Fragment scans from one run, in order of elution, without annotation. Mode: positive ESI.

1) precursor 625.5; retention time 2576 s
625.5:100 420.9:20 621.9:18 487.4:17 625.6:15 601.0:14 357.3:13 623.9:13 309.2:12 227.4:12 623.5:12 625.6:12 266.0:12 557.4:12 340.4:11 125.0:11 175.1:11 176.0:11 340.4:11 521.1:11 217.2:10 227.0:10

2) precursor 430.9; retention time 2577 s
227.0:100 159.0:45 429.3:35 428.3:28 179.0:16 76.4:15 295.6:15 383.4:15 228.0:14 60.6:14 89.3:14 408.3:13 430.8:13 135.0:13 49.0:12 109.2:12 165.0:12 415.3:12 385.2:12 177.0:11 131.0:11 389.3:11

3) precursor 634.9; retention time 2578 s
227.0:100 362.9:59 430.9:57 159.0:36 497.4:30 498.9:21 283.3:19 566.9:19 118.0:17 265.8:17 632.4:16 282.3:16 364.0:16 499.4:16 161.0:15 311.1:15 634.7:15 325.2:15 614.4:15 632.4:14 227.0:14 363.5:14

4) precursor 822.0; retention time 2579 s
822.0:100 227.2:51 361.2:41 818.5:40 819.6:38 161.1:38 366.9:38 622.0:36 819.4:35 226.9:35 107.0:34 388.1:33 377.2:32 418.9:32 683.2:32 465.3:31 777.8:31 818.6:31 149.1:30 764.1:30 817.6:30 819.3:30

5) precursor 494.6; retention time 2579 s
494.6:100 227.0:59 479.4:34 159.0:33 455.1:31 476.4:26 171.0:24 294.9:24 494.2:22 242.3:22 491.5:21 133.1:19 240.3:19 492.3:19 270.3:19 283.1:18 494.3:18 265.1:18 240.1:17 429.3:17 460.4:17 494.3:17

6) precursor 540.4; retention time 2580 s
266.0:100 540.4:81 538.4:74 538.5:74 537.3:71 99.8:65 149.0:64 79.3:56 273.2:56 141.1:53 119.2:52 116.9:49 249.1:48 333.2:47 367.3:47 153.1:46 130.0:45 355.1:45 523.4:44 538.3:43 146.1:42 402.0:42

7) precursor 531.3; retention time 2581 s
531.4:100 529.4:35 174.1:29 319.2:27 305.2:26 76.4:25 496.8:25 163.1:24 333.3:24 389.0:23 159.0:23 498.3:22 503.4:22 226.1:21 360.3:21 365.3:21 517.2:21 227.0:20 258.0:20 528.4:20 531.4:20 345.6:19

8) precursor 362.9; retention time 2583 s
159.0:100 227.0:83 363.3:39 167.1:22 95.1:18 360.9:18 363.2:18 156.7:17 360.2:16 228.0:14 292.1:14 160.0:14 141.7:13 216.7:13 101.8:12 161.0:12 222.1:12 361.3:12 361.4:12 77.4:11 243.5:11 180.1:10

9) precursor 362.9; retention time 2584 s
227.0:100 159.0:94 363.3:73 361.2:44 362.7:29 212.2:26 146.3:25 361.3:25 104.7:23 351.2:22 229.2:21 363.1:21 122.7:20 228.0:19 334.3:19 110.4:18 146.1:18 361.2:18 161.4:18 332.4:18 361.1:18 147.8:17

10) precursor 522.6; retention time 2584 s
522.6:100 299.3:16 270.2:14 383.2:12 63.1:11 519.3:11 520.4:11 229.4:10 270.3:10 385.2:10 394.4:10 520.3:10 482.3:10 135.1:9 495.4:9 172.1:8 460.5:8 298.3:8 481.2:8 520.5:8 435.4:8 437.2:8

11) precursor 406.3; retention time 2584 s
406.3:100 178.1:37 406.3:37 138.0:34 339.2:34 168.1:33 403.4:33 284.0:32 391.4:32 119.0:31 164.0:31 186.0:31 209.1:31 389.3:30 339.0:29 222.1:28 360.3:28 404.3:28 165.2:27 406.3:27 342.4:26 203.0:25

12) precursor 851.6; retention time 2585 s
851.6:100 398.9:76 227.0:70 376.9:65 159.0:63 362.9:63 696.8:63 714.8:62 715.5:61 848.5:60 310.9:59 512.4:59 816.1:59 583.9:55 848.7:54 288.0:52 311.0:52 402.8:52 595.9:52 806.7:52 242.9:51 575.4:51

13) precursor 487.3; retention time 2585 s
487.4:100 487.3:72 485.4:64 227.0:56 485.3:53 487.4:48 452.8:46 110.1:36 174.2:36 426.4:34 219.1:32 279.1:32 293.2:32 60.5:31 445.3:31 479.6:31 434.2:30 159.0:29 294.1:28 369.0:28 373.2:28 481.2:28

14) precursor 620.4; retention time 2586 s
618.4:100 618.5:59 507.3:52 553.4:47 600.7:44 358.4:43 277.1:41 335.2:41 620.4:41 577.7:40 556.4:40 283.3:37 420.3:37 589.4:37 491.3:35 552.5:35 145.1:34 340.4:33 600.0:33 618.8:33 112.0:31 554.4:31

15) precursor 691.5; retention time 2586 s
691.5:100 420.9:57 216.9:55 689.5:52 449.1:40 218.9:38 226.6:35 587.4:34 159.0:33 653.5:33 691.3:32 521.5:31 671.1:31 687.5:31 400.3:30 649.3:30 557.4:29 688.7:28 689.5:28 140.0:27 227.0:27 453.3:26

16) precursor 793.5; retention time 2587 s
793.5:100 226.9:38 793.3:35 719.4:30 377.2:29 791.6:26 357.2:25 455.3:24 524.9:24 319.1:23 527.0:23 791.0:23 755.5:23 793.5:22 726.5:22 369.3:21 793.4:21 790.6:21 525.3:20 681.4:20 298.9:20 345.0:20

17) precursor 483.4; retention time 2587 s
483.4:100 123.3:71 481.3:70 151.0:61 227.0:61 458.2:61 481.3:60 312.2:54 290.1:53 291.1:52 481.5:49 442.2:48 483.3:48 228.9:47 172.1:46 383.3:46 133.1:45 289.2:43 481.4:43 481.5:43 414.3:42 441.3:42

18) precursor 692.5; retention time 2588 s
689.5:100 692.5:67 352.9:49 689.5:47 55.1:41 692.5:38 226.9:37 554.4:37 550.3:36 220.9:35 657.4:34 689.5:33 159.1:32 646.4:31 690.8:31 218.9:30 354.4:30 95.1:29 285.1:29 420.9:29 306.2:29 409.3:29

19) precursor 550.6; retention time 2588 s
550.6:100 298.3:11 296.3:10 362.9:9 546.3:9 361.8:8 378.7:7 479.3:7 144.1:7 281.9:7 506.4:7 363.3:7 126.3:6 283.1:6 460.4:6 551.0:6 352.8:6 510.3:6 215.1:6 238.4:6 297.3:6 377.2:6

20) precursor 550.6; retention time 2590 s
550.6:100 518.3:11 550.7:10 140.1:8 299.4:8 328.8:8 336.3:8 391.9:7 548.4:7 467.0:7 507.4:7 550.8:7 296.3:7 397.3:7 547.3:7 192.9:7 209.0:7 298.3:7 548.0:7 463.2:6 550.4:6 550.4:6

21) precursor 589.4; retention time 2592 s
589.4:100 589.5:54 507.3:43 164.1:38 260.1:36 267.2:36 322.9:34 587.4:34 229.1:31 321.1:31 146.1:29 422.3:29 317.9:25 322.9:24 586.6:24 587.5:24 586.3:24 130.0:23 227.0:23 271.0:23 520.5:23 548.4:23

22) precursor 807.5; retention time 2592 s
807.5:100 266.0:84 778.0:53 451.4:48 215.1:40 804.7:39 315.2:37 671.1:37 674.9:37 807.4:36 702.5:35 194.1:34 227.0:34 804.5:34 437.9:33 635.4:33 312.9:32 325.2:32 565.3:32 804.5:31 147.0:31 291.1:31

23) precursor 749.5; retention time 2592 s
749.5:100 226.9:49 747.5:39 311.0:36 227.2:33 366.9:32 680.4:32 362.9:31 747.0:31 744.5:29 473.4:28 372.2:27 745.5:27 337.2:26 534.0:26 745.6:26 233.1:25 382.3:25 684.4:24 749.3:24 437.2:24 368.1:23

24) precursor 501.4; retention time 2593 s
501.4:100 227.0:32 362.9:11 363.9:10 499.3:9 501.4:8 156.1:7 431.0:7 123.0:7 194.2:7 499.2:7 476.4:7 382.1:7 106.9:6 429.1:6 498.4:6 437.2:6 174.1:6 298.3:6 349.0:6 155.8:5 301.2:5

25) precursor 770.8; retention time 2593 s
227.0:100 498.9:53 566.9:48 430.9:45 159.0:39 634.9:31 770.5:28 228.0:27 635.9:25 362.9:24 182.7:19 294.9:18 705.7:18 702.9:17 767.5:17 719.4:17 341.2:17 733.5:16 188.3:16 417.4:16 402.4:16 228.9:15

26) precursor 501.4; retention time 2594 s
501.4:100 227.0:75 362.9:42 499.3:25 159.0:24 499.4:20 499.4:16 319.1:15 149.4:14 71.4:14 498.4:14 147.0:13 189.1:13 499.5:13 457.1:12 487.4:12 228.0:12 389.0:12 494.7:12 150.1:11 430.9:11 171.0:11

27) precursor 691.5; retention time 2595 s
691.5:100 226.9:91 689.5:61 103.1:43 159.0:41 195.2:41 266.0:40 557.4:40 420.9:37 609.9:36 346.6:36 691.5:36 403.2:35 688.4:35 688.6:35 250.0:34 456.0:34 505.3:33 556.4:33 556.9:33 420.9:32 607.5:32

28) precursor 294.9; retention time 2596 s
159.0:100 227.0:78 292.2:27 293.3:25 172.1:24 162.0:23 270.1:21 293.2:20 279.1:19 165.0:19 91.0:17 126.1:16 295.2:16 293.1:16 254.2:15 91.0:15 138.4:12 141.5:11 227.4:10 283.3:9 140.8:7 123.1:5

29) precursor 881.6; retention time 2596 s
881.6:100 226.9:68 879.6:26 185.0:25 566.9:25 577.4:24 880.1:24 184.0:24 257.2:23 802.9:23 555.2:23 608.9:23 595.9:22 284.3:22 515.1:21 266.0:20 311.3:20 563.9:20 341.2:19 878.5:19 809.9:18 844.0:18

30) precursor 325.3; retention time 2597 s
325.3:100 268.2:23 259.0:20 226.4:20 323.2:18 269.5:18 238.2:17 147.1:16 212.0:16 325.1:15 278.9:15 87.1:14 237.1:14 111.1:13 325.3:13 284.2:12 325.2:11 219.9:9 325.5:6 325.6:6 249.8:5 279.0:5

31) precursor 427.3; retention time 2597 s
227.0:100 427.3:51 159.0:35 149.0:31 167.1:24 362.9:24 427.3:24 133.1:22 151.0:18 307.2:16 272.1:15 425.4:14 226.1:14 148.1:13 168.1:13 105.2:13 150.0:13 199.0:13 169.0:12 150.1:12 372.3:12 403.3:12

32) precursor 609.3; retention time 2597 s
609.3:100 331.3:20 443.2:20 334.4:20 279.1:19 96.1:19 266.0:19 591.7:18 133.0:18 284.3:18 609.4:18 243.9:17 471.3:17 253.2:16 607.4:16 270.8:16 506.8:16 227.0:15 273.6:15 380.9:15 475.0:15 239.5:15

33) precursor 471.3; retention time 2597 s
471.3:100 469.3:33 122.1:25 293.0:21 406.3:21 379.3:20 410.3:19 469.3:19 60.0:18 471.4:18 469.8:17 121.0:17 201.0:17 471.1:17 137.0:16 457.4:15 271.0:15 329.2:15 315.5:15 456.4:14 177.1:14 266.0:14

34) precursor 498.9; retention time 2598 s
227.0:100 362.9:62 497.4:54 159.0:51 294.9:31 496.3:29 496.6:26 475.4:24 364.2:23 457.2:21 220.5:19 125.0:19 467.3:19 470.5:18 256.2:18 154.8:17 286.0:17 495.8:17 163.0:16 156.1:16 159.0:16 499.3:16

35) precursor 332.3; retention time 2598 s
332.3:100 130.0:31 53.7:24 63.8:24 287.2:24 230.9:22 328.5:18 198.0:17 223.1:17 240.3:16 258.4:15 166.0:14 121.8:14 332.2:14 330.1:13 86.6:13 330.3:13 70.9:12 178.5:12 63.8:11 332.2:11 330.2:10

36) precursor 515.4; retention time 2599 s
515.4:100 160.1:24 227.0:22 105.9:21 515.3:21 217.2:19 327.3:19 513.3:19 445.2:17 447.4:17 449.4:17 159.0:16 129.8:16 451.4:15 459.3:15 513.4:15 415.8:15 471.8:15 155.5:14 475.4:14 298.3:13 407.3:13

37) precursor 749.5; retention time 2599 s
226.9:100 749.5:92 747.6:64 745.4:60 431.0:59 520.8:58 175.8:52 474.1:52 582.3:52 294.2:51 365.2:50 570.3:50 664.4:49 325.3:48 451.3:48 588.8:47 271.0:44 298.9:44 323.0:44 155.8:43 279.0:43 359.2:43

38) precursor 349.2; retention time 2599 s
349.2:100 227.0:31 131.1:27 336.2:25 310.1:22 347.1:21 349.3:21 252.2:20 324.1:20 346.3:19 193.1:19 162.3:18 48.0:17 292.9:16 349.3:16 179.1:15 331.2:15 305.2:14 252.2:14 331.2:13 347.3:13 237.2:12

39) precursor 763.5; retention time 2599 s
763.5:100 159.0:90 227.0:69 697.0:57 159.1:53 761.5:51 672.8:49 733.2:49 415.3:47 664.4:47 758.5:45 420.9:43 761.4:43 384.2:42 208.0:41 760.4:41 321.2:40 407.3:40 557.3:40 439.3:39 699.6:39 629.4:38

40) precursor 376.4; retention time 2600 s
376.4:100 227.0:8 374.4:7 210.9:7 365.3:7 311.2:6 360.7:6 264.2:6 199.1:6 374.3:6 111.1:5 190.4:5 286.2:5 376.3:5 376.4:5 307.1:5 308.2:5 222.6:5 374.1:5 374.5:5 181.4:4 257.6:4

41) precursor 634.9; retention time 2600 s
227.0:100 362.9:59 159.0:52 430.9:47 498.9:26 632.4:26 634.7:19 631.9:18 631.5:18 162.1:17 632.5:17 567.0:15 632.3:15 269.2:15 272.2:15 134.3:14 271.1:14 588.4:13 631.9:13 166.0:13 91.9:12 173.1:12

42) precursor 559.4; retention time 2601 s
559.4:100 556.9:50 556.4:49 557.4:37 559.3:35 557.4:34 557.4:24 353.2:23 264.9:22 555.9:22 149.0:21 285.1:21 455.3:20 398.9:20 267.7:19 523.3:19 244.9:18 319.2:18 327.2:18 155.9:17 406.3:17 227.0:17

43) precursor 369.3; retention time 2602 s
369.3:100 369.4:28 369.4:17 245.9:16 133.0:13 151.3:13 187.1:13 298.4:13 339.8:12 367.2:11 274.8:11 299.2:11 367.3:11 327.2:11 354.1:10 349.2:10 256.3:10 131.0:9 301.2:9 367.1:9 199.8:9 332.3:9

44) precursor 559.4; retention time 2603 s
559.4:100 557.4:56 556.9:43 557.4:35 288.9:33 111.1:33 295.2:32 69.5:31 206.1:31 554.8:30 345.2:29 353.1:29 221.9:28 222.0:28 414.4:28 489.3:28 354.9:27 386.1:27 278.3:27 430.9:27 227.0:25 535.2:25

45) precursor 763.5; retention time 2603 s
763.5:100 761.5:28 760.5:27 211.1:26 159.0:22 430.9:21 298.0:21 299.0:20 694.5:20 141.1:20 729.5:20 142.1:20 674.0:20 129.0:19 337.9:19 135.0:17 411.4:17 423.3:17 409.4:17 517.3:17 716.1:17 761.7:17

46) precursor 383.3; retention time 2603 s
381.3:100 338.3:96 171.1:59 339.3:49 381.2:49 194.2:48 339.4:47 380.2:46 383.3:44 125.1:43 226.2:43 313.3:43 383.3:43 126.5:42 276.2:40 297.0:40 303.3:39 55.8:37 322.3:37 381.3:36 85.7:34 380.4:34

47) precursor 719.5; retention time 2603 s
719.5:100 266.0:42 715.5:41 719.6:32 161.7:30 446.9:29 398.1:28 309.9:26 715.5:26 719.8:26 652.4:25 493.9:23 535.8:23 663.5:23 378.9:22 285.1:22 438.4:22 674.3:22 243.9:21 381.0:21 577.9:21 717.8:21

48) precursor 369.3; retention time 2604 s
369.3:100 355.6:21 151.1:20 174.1:20 367.1:20 280.0:19 322.4:19 271.1:19 258.2:17 309.2:17 320.1:16 212.2:16 252.7:16 130.2:16 351.4:15 157.2:15 350.8:15 216.2:14 122.0:14 301.2:14 303.0:14 369.4:13

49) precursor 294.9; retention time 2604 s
159.0:100 226.9:56 187.6:32 139.2:24 221.1:22 151.1:20 57.1:19 295.2:17 129.2:16 60.8:16 227.0:15 293.3:14 295.1:14 163.8:14 209.7:14 108.9:14 293.2:13 91.0:12 147.6:11 227.0:10 171.2:9 168.8:8

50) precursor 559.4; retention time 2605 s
556.8:100 559.4:96 557.4:60 557.4:52 226.9:42 155.3:33 352.9:31 437.2:31 208.1:30 219.0:29 368.2:29 446.3:28 352.9:28 559.3:27 240.9:26 530.3:26 557.3:26 208.3:26 281.5:26 536.8:26 308.9:24 398.9:24

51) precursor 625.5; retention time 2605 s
625.5:100 625.4:45 625.3:40 216.9:33 427.5:26 353.1:24 199.2:23 558.9:23 227.0:22 497.9:22 311.3:22 354.9:22 233.1:21 422.9:21 255.1:21 554.3:20 181.0:20 356.2:20 493.2:20 305.2:19 385.2:19 482.4:19

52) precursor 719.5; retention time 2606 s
719.5:100 159.0:99 719.8:88 715.5:80 362.9:75 312.9:71 717.6:66 717.8:59 186.1:56 339.2:56 466.3:55 435.3:52 657.5:51 719.1:50 86.3:49 717.3:47 354.4:46 398.9:46 431.0:44 269.2:43 227.0:42 481.2:42

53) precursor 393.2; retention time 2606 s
393.2:100 393.3:50 134.1:47 149.0:46 344.0:43 193.1:42 276.0:42 326.0:41 368.2:39 328.0:38 163.6:37 393.4:37 159.5:34 393.4:34 174.1:34 216.9:34 294.0:34 393.3:34 191.9:33 390.3:32 214.2:27 274.0:27

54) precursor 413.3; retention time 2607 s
413.3:100 413.3:50 334.0:33 376.4:30 410.5:30 141.0:28 345.1:26 227.9:25 411.3:25 410.4:25 205.8:24 349.3:23 377.3:23 211.0:22 345.2:22 376.3:22 197.8:22 299.3:22 211.0:21 395.0:21 141.1:20 411.2:20

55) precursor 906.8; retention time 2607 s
362.9:100 227.0:97 770.8:77 634.9:58 770.9:49 294.9:48 683.9:40 702.9:36 248.2:34 363.0:34 598.8:34 837.8:34 335.2:33 397.3:33 516.9:33 465.2:30 209.2:29 429.8:29 435.4:29 851.7:28 151.3:28 365.1:28

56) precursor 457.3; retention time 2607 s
457.4:100 455.4:42 102.1:30 130.0:30 266.0:30 435.2:28 455.3:28 172.1:26 103.1:26 384.3:25 445.2:25 457.4:25 301.2:24 457.2:24 233.4:23 163.4:22 166.1:22 455.3:22 376.1:21 374.0:21 216.3:20 394.4:20

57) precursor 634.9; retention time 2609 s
362.9:100 227.0:93 430.9:78 159.0:60 498.9:33 499.0:33 497.4:31 631.4:30 592.0:26 613.4:26 283.3:25 427.2:25 598.9:25 631.3:24 593.2:23 227.2:23 632.9:23 246.5:22 295.9:22 350.3:22 632.0:22 294.9:21

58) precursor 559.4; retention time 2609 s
559.4:100 557.4:77 557.4:71 556.4:68 444.9:64 159.0:52 540.2:48 557.4:44 555.9:43 523.8:41 559.5:41 434.9:40 557.9:40 502.4:37 556.9:37 517.3:35 161.1:33 377.9:33 489.4:33 321.6:32 420.9:32 489.2:31

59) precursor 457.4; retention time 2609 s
457.4:100 457.3:38 259.2:25 455.3:25 355.4:24 130.0:22 72.6:20 102.1:20 388.2:20 455.4:19 389.3:19 149.9:18 227.0:18 389.1:17 101.7:17 178.8:17 332.3:16 139.9:16 436.0:16 437.4:16 216.9:15 359.2:15

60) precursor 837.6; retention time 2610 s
837.6:100 227.0:83 566.9:56 702.9:56 159.0:49 430.9:32 799.5:26 682.4:26 430.9:24 362.9:23 163.0:22 302.2:22 802.5:22 447.2:21 191.0:21 800.0:20 801.5:20 430.9:20 701.2:20 257.6:19 365.1:19 790.1:19

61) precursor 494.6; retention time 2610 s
494.6:100 226.9:82 492.5:49 270.2:40 475.4:39 362.9:38 121.0:37 444.1:33 107.1:32 491.2:31 271.3:31 139.1:30 141.6:30 159.0:30 238.1:30 360.2:30 424.3:30 494.3:30 65.1:29 306.1:29 475.5:29 132.0:28

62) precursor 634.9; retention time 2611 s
362.9:100 430.9:93 227.0:83 498.9:56 294.9:46 632.4:43 159.0:39 602.4:38 283.3:33 598.4:28 91.3:27 631.4:26 188.4:25 449.2:25 157.1:24 459.4:24 566.3:24 566.9:23 633.1:23 499.1:23 157.1:22 266.2:22

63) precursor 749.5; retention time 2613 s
749.5:100 362.9:56 747.4:52 747.5:50 227.0:45 420.9:35 749.6:35 749.6:35 257.0:33 449.0:31 134.0:30 314.1:29 670.5:29 681.8:28 670.8:28 723.1:28 480.1:27 226.1:27 564.9:27 583.3:26 725.8:26 294.9:25

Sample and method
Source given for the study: mouse
MS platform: maXis
Project: Autism MIA mouse model 20140808
Keywords: proteomics
